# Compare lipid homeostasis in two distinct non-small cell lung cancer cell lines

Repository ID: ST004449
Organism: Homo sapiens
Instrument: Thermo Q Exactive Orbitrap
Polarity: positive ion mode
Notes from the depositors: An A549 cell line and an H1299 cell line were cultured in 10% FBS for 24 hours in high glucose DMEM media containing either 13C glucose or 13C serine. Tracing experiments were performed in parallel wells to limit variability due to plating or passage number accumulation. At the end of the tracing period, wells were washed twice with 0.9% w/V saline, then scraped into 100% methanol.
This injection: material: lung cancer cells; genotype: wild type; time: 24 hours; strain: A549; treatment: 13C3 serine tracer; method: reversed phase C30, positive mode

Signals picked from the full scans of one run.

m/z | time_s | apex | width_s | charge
311.1290 | 703 | 2.3e5 | 2 | 1
273.1134 | 703 | 2.2e5 | 2 | -
448.2905 | 707 | 9.4e5 | 6 | -
718.6177 | 707 | 8.7e5 | 2 | 1
540.3324 | 707 | 5.8e5 | 2 | 1
733.6654 | 707 | 5.2e5 | 2 | 1
422.3265 | 707 | 4.8e5 | 6 | 1
497.4678 | 707 | 3.8e5 | 2 | 1
370.2011 | 707 | 3.0e5 | 6 | -
745.6594 | 707 | 2.8e5 | 6 | -
408.3107 | 707 | 2.3e5 | 2 | 1
665.5955 | 707 | 2.0e5 | 2 | 1
764.6783 | 707 | 2.0e5 | 2 | -
413.2662 | 708 | 1.9e5 | 6 | -
283.0977 | 709 | 5.3e5 | 8 | -
285.0959 | 709 | 2.3e5 | 8 | -
774.7085 | 714 | 3.3e5 | 3 | -
697.6459 | 715 | 6.4e5 | 3 | 1
685.6245 | 715 | 5.5e5 | 3 | 1
450.3577 | 715 | 5.4e5 | 2 | -
760.6938 | 715 | 4.6e5 | 2 | 1
464.3735 | 715 | 4.1e5 | 3 | 1
506.3477 | 715 | 2.8e5 | 3 | -
279.1590 | 715 | 2.7e5 | 3 | -
683.6111 | 715 | 2.6e5 | 3 | 1
665.6559 | 715 | 2.6e5 | 3 | -
574.3167 | 715 | 2.5e5 | 3 | 1
449.2940 | 715 | 2.3e5 | 3 | 1
466.2589 | 715 | 2.0e5 | 3 | -
283.0978 | 718 | 8.0e5 | 6 | -
285.0959 | 718 | 3.6e5 | 6 | -
311.1289 | 718 | 2.1e5 | 6 | -
402.3576 | 722 | 6.1e5 | 3 | -
430.3891 | 722 | 3.5e5 | 3 | -
379.2994 | 722 | 1.8e5 | 5 | 1
723.6014 | 723 | 5.8e5 | 2 | 1
704.6297 | 723 | 2.6e5 | 5 | -
402.3578 | 725 | 7.9e5 | 1 | 1
430.3892 | 725 | 4.6e5 | 1 | 1
450.3577 | 725 | 3.5e5 | 1 | 1
422.3263 | 725 | 3.0e5 | 2 | 1
464.3736 | 725 | 2.8e5 | 2 | -
719.6224 | 725 | 1.8e5 | 2 | 1
739.5733 | 726 | 3.6e5 | 3 | -
311.1289 | 726 | 2.8e5 | 2 | 1
273.1133 | 726 | 2.2e5 | 2 | 1
283.0978 | 731 | 9.3e5 | 2 | 1
311.1290 | 731 | 2.4e5 | 2 | -
739.5717 | 733 | 3.0e5 | 2 | 1
393.2974 | 734 | 2.8e5 | 6 | 1
443.2677 | 734 | 2.6e5 | 2 | 1
430.3889 | 736 | 2.8e5 | 4 | 1
506.3476 | 736 | 2.0e5 | 2 | -
259.1902 | 736 | 1.9e5 | 7 | -
625.5878 | 740 | 3.1e5 | 3 | 1
719.6219 | 740 | 2.2e5 | 2 | -
449.2939 | 740 | 1.8e5 | 3 | 1
273.1132 | 740 | 2.1e5 | 6 | -
283.0976 | 741 | 9.3e5 | 5 | 1
311.1288 | 741 | 2.5e5 | 7 | 1
739.5728 | 746 | 5.9e5 | 4 | 1
801.7190 | 746 | 2.3e5 | 4 | 1
791.7344 | 749 | 9.1e5 | 2 | 1
895.6476 | 749 | 6.7e5 | 4 | -
801.7185 | 749 | 2.4e5 | 4 | -
685.6236 | 750 | 8.5e5 | 4 | -
697.6454 | 750 | 8.4e5 | 4 | -
560.4668 | 750 | 7.7e5 | 5 | 1
684.6114 | 750 | 6.5e5 | 4 | -
540.3315 | 750 | 6.5e5 | 4 | -
666.5978 | 750 | 5.1e5 | 4 | -
739.5728 | 750 | 4.7e5 | 4 | -
759.6712 | 750 | 3.8e5 | 4 | -
506.3470 | 750 | 3.1e5 | 4 | -
341.3046 | 750 | 2.3e5 | 6 | -
657.5923 | 751 | 2.2e5 | 4 | 1
744.6620 | 752 | 7.1e5 | 4 | -
699.6039 | 752 | 6.8e5 | 4 | -
665.6551 | 752 | 4.2e5 | 4 | 1
686.6274 | 752 | 3.7e5 | 4 | -
789.7182 | 752 | 3.7e5 | 4 | -
436.3411 | 752 | 3.6e5 | 2 | -
698.6487 | 752 | 3.4e5 | 4 | 1
464.3728 | 752 | 3.4e5 | 4 | 1
359.3150 | 752 | 2.8e5 | 6 | -
574.3159 | 752 | 2.6e5 | 4 | -
388.3778 | 752 | 2.4e5 | 4 | -
541.3348 | 752 | 2.2e5 | 4 | -
518.3752 | 752 | 2.0e5 | 4 | 1
336.3254 | 752 | 1.8e5 | 5 | -
283.0973 | 752 | 4.1e5 | 2 | -
311.1287 | 755 | 7.2e5 | 5 | -
209.2010 | 755 | 3.8e5 | 5 | -
313.1269 | 755 | 3.4e5 | 4 | -
382.3157 | 755 | 2.0e5 | 4 | 1
369.3833 | 756 | 2.1e5 | 4 | -
731.6853 | 757 | 9.4e5 | 4 | -
789.7185 | 757 | 4.9e5 | 4 | 1
700.6074 | 757 | 4.8e5 | 4 | -
384.3254 | 757 | 4.1e5 | 4 | 1
663.6398 | 757 | 2.7e5 | 5 | -
764.6767 | 757 | 2.7e5 | 4 | -
666.6589 | 757 | 2.5e5 | 4 | -
541.3349 | 757 | 2.3e5 | 4 | -
658.5959 | 757 | 1.8e5 | 15 | -
400.3206 | 757 | 1.8e5 | 4 | 1
239.2478 | 757 | 9.1e5 | 4 | -
895.6473 | 757 | 8.3e5 | 4 | 1
781.7498 | 757 | 7.5e5 | 4 | 1
759.6712 | 757 | 6.1e5 | 4 | -
754.7383 | 757 | 5.1e5 | 4 | -
273.1131 | 757 | 4.3e5 | 4 | -
875.6789 | 757 | 3.9e5 | 4 | 1
815.7344 | 757 | 2.0e5 | 5 | 1
297.1131 | 757 | 1.9e5 | 5 | -
377.2833 | 757 | 1.8e5 | 4 | -
739.5731 | 760 | 5.9e5 | 2 | 1
801.7191 | 760 | 2.5e5 | 3 | -
283.0973 | 761 | 7.2e5 | 3 | -
665.6557 | 761 | 5.4e5 | 14 | -
895.6474 | 761 | 5.1e5 | 3 | -
532.4358 | 761 | 4.3e5 | 6 | 1
754.7390 | 761 | 3.4e5 | 9 | 1
705.6319 | 761 | 2.9e5 | 5 | -
875.6785 | 761 | 2.7e5 | 5 | 1
645.6287 | 761 | 2.6e5 | 6 | 1
560.4670 | 761 | 9.0e5 | 5 | 1
697.6451 | 761 | 8.2e5 | 10 | 1
489.3125 | 761 | 6.7e5 | 10 | 1
540.3320 | 761 | 6.5e5 | 14 | 1
338.3414 | 761 | 5.3e5 | 13 | -
686.6268 | 761 | 5.1e5 | 9 | -
497.4674 | 761 | 4.8e5 | 14 | -
437.3417 | 761 | 4.1e5 | 5 | 1
679.6354 | 761 | 4.1e5 | 10 | 1
663.6391 | 761 | 3.5e5 | 5 | 1
657.5931 | 761 | 2.9e5 | 10 | -
731.2452 | 761 | 2.1e5 | 7 | -
732.2430 | 761 | 2.0e5 | 5 | -
363.2525 | 761 | 1.9e5 | 6 | -
369.3473 | 761 | 1.8e5 | 14 | 1
728.6660 | 761 | 1.8e5 | 10 | -
702.2128 | 762 | 2.2e5 | 9 | 1
731.6854 | 763 | 9.6e5 | 13 | 1
763.6747 | 763 | 9.2e5 | 13 | 1
436.3419 | 763 | 5.0e5 | 13 | -
449.2937 | 763 | 2.9e5 | 14 | 1
730.2452 | 763 | 2.9e5 | 10 | -
719.6201 | 763 | 2.8e5 | 10 | -
401.3411 | 763 | 2.1e5 | 14 | 1
716.6662 | 763 | 2.1e5 | 7 | -
408.3102 | 763 | 2.0e5 | 5 | -
702.6498 | 767 | 5.0e5 | 17 | -
506.3481 | 767 | 3.4e5 | 13 | -
574.3165 | 767 | 3.1e5 | 19 | -
388.3784 | 767 | 2.5e5 | 6 | -
466.2588 | 767 | 2.3e5 | 20 | -
283.0976 | 769 | 5.3e5 | 2 | 1
311.1288 | 769 | 1.8e5 | 2 | -
504.3602 | 772 | 3.2e5 | 16 | 1
283.0978 | 775 | 8.6e5 | 4 | -
285.0959 | 775 | 3.6e5 | 4 | -
311.1290 | 775 | 2.5e5 | 4 | 1
739.5723 | 781 | 2.3e5 | 2 | -
812.7070 | 784 | 6.7e5 | 3 | 1
729.6487 | 784 | 2.2e5 | 3 | -
703.6523 | 784 | 1.8e5 | 3 | -
739.5744 | 787 | 6.4e5 | 2 | 1
273.1132 | 787 | 2.2e5 | 3 | -
311.1288 | 787 | 2.6e5 | 3 | -
801.7193 | 787 | 2.1e5 | 4 | 1
703.6507 | 789 | 1.9e5 | 3 | -
283.0975 | 794 | 7.3e5 | 2 | -
791.7349 | 794 | 5.0e5 | 4 | -
311.1288 | 794 | 2.4e5 | 2 | -
739.5731 | 794 | 3.8e5 | 4 | -
285.0957 | 794 | 3.7e5 | 2 | -
283.0975 | 797 | 8.5e5 | 1 | -
739.5747 | 797 | 6.9e5 | 1 | -
285.0957 | 797 | 3.1e5 | 1 | -
273.1131 | 799 | 2.0e5 | 6 | -
665.6556 | 800 | 7.7e5 | 5 | -
759.6716 | 800 | 6.5e5 | 4 | -
384.3254 | 800 | 6.2e5 | 6 | -
657.5925 | 800 | 4.0e5 | 5 | -
311.1286 | 800 | 3.5e5 | 4 | -
781.7502 | 800 | 3.1e5 | 4 | -
680.6390 | 800 | 3.0e5 | 5 | -
716.6653 | 800 | 2.3e5 | 5 | -
371.0537 | 800 | 2.2e5 | 5 | -
313.1268 | 800 | 2.0e5 | 4 | -
722.5518 | 800 | 1.9e5 | 4 | -
285.0955 | 803 | 4.8e5 | 1 | -
875.6780 | 807 | 8.4e5 | 3 | 1
781.7486 | 807 | 8.1e5 | 4 | 1
679.6345 | 807 | 7.8e5 | 4 | 1
729.6477 | 807 | 7.2e5 | 3 | -
725.6870 | 807 | 6.2e5 | 3 | -
311.1284 | 807 | 6.1e5 | 5 | -
354.2842 | 807 | 5.6e5 | 4 | -
815.7335 | 807 | 5.3e5 | 4 | 1
209.2008 | 807 | 5.0e5 | 3 | 1
453.3363 | 807 | 5.0e5 | 3 | 1
369.3830 | 807 | 4.3e5 | 3 | 1
740.7269 | 807 | 4.2e5 | 4 | -
382.3154 | 807 | 4.0e5 | 3 | -
279.0928 | 807 | 3.9e5 | 3 | -
449.2929 | 807 | 3.7e5 | 5 | -
273.1129 | 807 | 3.3e5 | 5 | -
506.3466 | 807 | 3.2e5 | 7 | -
313.1267 | 807 | 3.1e5 | 6 | -
717.6649 | 807 | 3.1e5 | 4 | -
728.6655 | 807 | 3.1e5 | 3 | -
420.2954 | 807 | 2.9e5 | 4 | -
512.3005 | 807 | 2.9e5 | 3 | -
392.2629 | 807 | 2.8e5 | 4 | -
709.6797 | 807 | 2.7e5 | 3 | -
692.4852 | 807 | 2.6e5 | 3 | -
983.8749 | 807 | 2.5e5 | 3 | 1
788.6093 | 807 | 2.5e5 | 3 | -
231.0928 | 807 | 2.4e5 | 6 | -
269.0814 | 807 | 2.4e5 | 6 | -
437.3425 | 807 | 2.3e5 | 6 | -
637.6231 | 807 | 2.3e5 | 5 | -
646.6325 | 807 | 2.2e5 | 5 | -
389.0637 | 807 | 2.1e5 | 5 | -
687.6028 | 807 | 2.0e5 | 11 | -
297.1128 | 807 | 1.9e5 | 6 | -
606.9696 | 807 | 1.9e5 | 4 | 2
693.5303 | 807 | 1.9e5 | 5 | -
797.6856 | 807 | 1.9e5 | 4 | -
339.3439 | 807 | 1.9e5 | 4 | -
638.6260 | 807 | 1.9e5 | 5 | -
798.6874 | 807 | 1.9e5 | 4 | -
846.6493 | 807 | 1.8e5 | 5 | 1
498.4698 | 807 | 1.8e5 | 3 | -
831.7278 | 807 | 1.8e5 | 4 | -
679.6349 | 811 | 6.5e5 | 6 | -
663.6390 | 811 | 5.9e5 | 6 | -
416.3727 | 811 | 5.7e5 | 6 | -
645.6282 | 811 | 5.5e5 | 7 | 1
465.3762 | 811 | 2.9e5 | 6 | -
730.6511 | 811 | 2.7e5 | 6 | -
658.5959 | 811 | 2.7e5 | 5 | -
755.7402 | 811 | 2.4e5 | 5 | -
758.6748 | 811 | 2.3e5 | 6 | -
369.4280 | 811 | 2.3e5 | 5 | -
363.2520 | 811 | 2.0e5 | 6 | -
339.3444 | 811 | 1.9e5 | 6 | -
401.3518 | 811 | 1.9e5 | 5 | -
408.3101 | 811 | 1.8e5 | 5 | -
896.6509 | 812 | 5.8e5 | 5 | 1
716.6648 | 815 | 2.9e5 | 6 | -
984.8767 | 815 | 2.2e5 | 6 | -
239.2478 | 817 | 8.5e5 | 2 | 1
697.6453 | 817 | 7.5e5 | 3 | 1
657.5923 | 817 | 7.1e5 | 3 | 1
666.6587 | 817 | 6.0e5 | 3 | 1
283.0973 | 817 | 5.2e5 | 4 | -
739.7024 | 817 | 4.6e5 | 3 | -
730.6503 | 817 | 4.4e5 | 3 | -
368.4246 | 817 | 3.8e5 | 2 | -
815.7350 | 817 | 3.7e5 | 4 | -
382.3157 | 817 | 3.6e5 | 3 | -
255.2426 | 817 | 3.5e5 | 10 | -
371.0540 | 817 | 2.8e5 | 3 | -
718.6448 | 817 | 2.7e5 | 4 | -
285.0953 | 817 | 2.6e5 | 6 | -
512.2998 | 817 | 2.6e5 | 3 | 1
904.6921 | 817 | 2.6e5 | 4 | 1
392.2637 | 817 | 2.5e5 | 2 | -
606.4676 | 817 | 2.2e5 | 4 | 2
788.6090 | 817 | 2.2e5 | 4 | -
672.5267 | 817 | 2.0e5 | 4 | -
830.7702 | 817 | 2.0e5 | 4 | 1
715.5971 | 817 | 2.0e5 | 4 | -
687.6025 | 817 | 1.9e5 | 4 | -
846.6507 | 817 | 1.9e5 | 4 | -
984.8769 | 817 | 1.9e5 | 3 | -
710.6835 | 817 | 1.8e5 | 3 | -
645.6268 | 818 | 7.1e5 | 3 | -
740.7250 | 818 | 4.7e5 | 4 | 1
436.3413 | 818 | 4.5e5 | 3 | -
716.6652 | 818 | 3.5e5 | 3 | -
271.2196 | 818 | 2.5e5 | 10 | -
484.3540 | 818 | 2.0e5 | 4 | -
574.3158 | 818 | 2.0e5 | 6 | 1
769.7474 | 818 | 1.9e5 | 3 | -
646.6311 | 819 | 4.9e5 | 4 | -
388.3777 | 819 | 2.5e5 | 4 | -
782.7528 | 823 | 5.1e5 | 6 | -
239.2479 | 824 | 9.2e5 | 2 | -
645.6293 | 824 | 8.6e5 | 3 | 1
725.6879 | 824 | 7.1e5 | 2 | -
285.0956 | 824 | 6.0e5 | 5 | -
209.2010 | 824 | 4.8e5 | 4 | -
680.6393 | 824 | 4.7e5 | 11 | -
815.7349 | 824 | 4.1e5 | 2 | 1
740.7255 | 824 | 4.1e5 | 3 | 1
716.6653 | 824 | 3.8e5 | 3 | -
311.1286 | 824 | 3.3e5 | 4 | -
382.3158 | 824 | 3.0e5 | 2 | -
392.2639 | 824 | 2.6e5 | 2 | -
718.6443 | 824 | 2.5e5 | 3 | -
797.6856 | 824 | 2.4e5 | 4 | 1
846.6504 | 824 | 2.4e5 | 3 | 1
769.7495 | 824 | 2.1e5 | 3 | 1
499.4142 | 824 | 1.9e5 | 10 | -
384.3254 | 824 | 9.2e5 | 12 | -
664.6429 | 827 | 4.7e5 | 7 | -
790.7244 | 827 | 4.1e5 | 8 | -
625.5873 | 831 | 8.7e5 | 11 | 1
718.6165 | 831 | 8.4e5 | 11 | -
758.6752 | 831 | 2.9e5 | 12 | -
283.0974 | 832 | 8.8e5 | 8 | -
1101.9637 | 832 | 2.1e5 | 9 | 1
437.3439 | 832 | 2.3e5 | 5 | 1
687.6021 | 832 | 1.8e5 | 12 | -
740.7263 | 833 | 2.3e5 | 5 | -
283.0973 | 837 | 6.8e5 | 3 | -
801.7181 | 837 | 6.2e5 | 3 | 1
285.0953 | 837 | 3.3e5 | 4 | -
311.1284 | 837 | 2.0e5 | 6 | -
503.3642 | 837 | 2.2e5 | 13 | 1
436.3415 | 839 | 5.0e5 | 6 | -
497.4670 | 839 | 4.2e5 | 6 | 1
391.2837 | 839 | 4.0e5 | 6 | -
813.7085 | 839 | 3.7e5 | 3 | -
728.6663 | 839 | 3.0e5 | 6 | -
608.4798 | 839 | 2.9e5 | 6 | 1
637.6237 | 839 | 2.7e5 | 7 | 1
755.7417 | 839 | 2.6e5 | 7 | 1
512.3005 | 839 | 2.6e5 | 4 | -
379.2989 | 839 | 2.4e5 | 6 | 1
876.6830 | 839 | 2.3e5 | 7 | -
740.7242 | 839 | 2.0e5 | 6 | -
680.6389 | 840 | 4.4e5 | 7 | -
658.5958 | 840 | 3.3e5 | 8 | -
491.4332 | 841 | 3.1e5 | 18 | -
466.2582 | 841 | 2.9e5 | 6 | 1
801.7189 | 843 | 7.0e5 | 5 | -
781.7489 | 843 | 5.6e5 | 5 | -
645.6274 | 847 | 5.1e5 | 4 | 1
465.3987 | 847 | 3.6e5 | 11 | 1
478.3953 | 847 | 3.1e5 | 9 | -
464.4058 | 847 | 3.0e5 | 5 | -
372.3022 | 847 | 2.7e5 | 6 | 1
354.3362 | 848 | 9.2e5 | 6 | 1
384.3254 | 848 | 8.0e5 | 5 | 1
390.3128 | 848 | 6.9e5 | 11 | 1
726.6103 | 848 | 2.7e5 | 5 | -
470.3158 | 848 | 2.5e5 | 6 | -
319.2990 | 848 | 2.3e5 | 5 | -
463.4024 | 851 | 8.7e5 | 11 | -
792.7379 | 851 | 8.4e5 | 6 | -
282.2787 | 851 | 4.6e5 | 198 | -
813.7103 | 851 | 4.2e5 | 6 | -
217.0179 | 851 | 2.7e5 | 15 | -
283.0974 | 852 | 8.1e5 | 4 | -
762.6991 | 854 | 8.0e5 | 6 | -
540.3319 | 854 | 7.8e5 | 6 | 1
533.3390 | 854 | 7.5e5 | 6 | 1
697.6453 | 854 | 6.5e5 | 6 | 1
436.3419 | 854 | 6.2e5 | 5 | -
298.2735 | 854 | 5.0e5 | 46 | 1
506.3474 | 854 | 4.7e5 | 6 | 1
716.6655 | 854 | 4.6e5 | 6 | 1
658.5963 | 854 | 4.3e5 | 6 | -
667.6065 | 854 | 4.2e5 | 5 | -
360.3231 | 854 | 4.0e5 | 5 | 1
383.3993 | 854 | 4.0e5 | 5 | 1
450.3576 | 854 | 2.8e5 | 5 | 1
822.4802 | 854 | 2.2e5 | 3 | -
388.3783 | 854 | 2.2e5 | 6 | 1
688.6344 | 854 | 2.1e5 | 6 | -
719.6198 | 854 | 2.1e5 | 6 | -
828.5625 | 854 | 1.8e5 | 4 | -
574.3164 | 855 | 3.4e5 | 10 | -
625.5877 | 857 | 9.6e5 | 2 | 1
875.6794 | 857 | 9.5e5 | 2 | 1
517.3440 | 857 | 9.5e5 | 3 | 1
789.7194 | 857 | 8.8e5 | 2 | 1
697.6458 | 857 | 8.7e5 | 2 | -
209.2011 | 857 | 8.7e5 | 2 | 1
311.1288 | 857 | 8.4e5 | 4 | -
407.2830 | 857 | 8.0e5 | 3 | -
716.6658 | 857 | 7.4e5 | 2 | 1
725.6885 | 857 | 7.0e5 | 2 | -
728.6664 | 857 | 6.4e5 | 2 | -
645.6290 | 857 | 5.9e5 | 7 | 1
983.8764 | 857 | 5.7e5 | 2 | -
273.1132 | 857 | 5.4e5 | 4 | -
637.6241 | 857 | 5.3e5 | 3 | -
815.7347 | 857 | 5.3e5 | 2 | 1
804.2637 | 857 | 5.3e5 | 2 | -
369.3837 | 857 | 5.3e5 | 2 | -
497.4673 | 857 | 5.2e5 | 3 | -
627.4286 | 857 | 5.1e5 | 2 | 1
382.3161 | 857 | 4.9e5 | 2 | 1
715.6344 | 857 | 4.9e5 | 2 | -
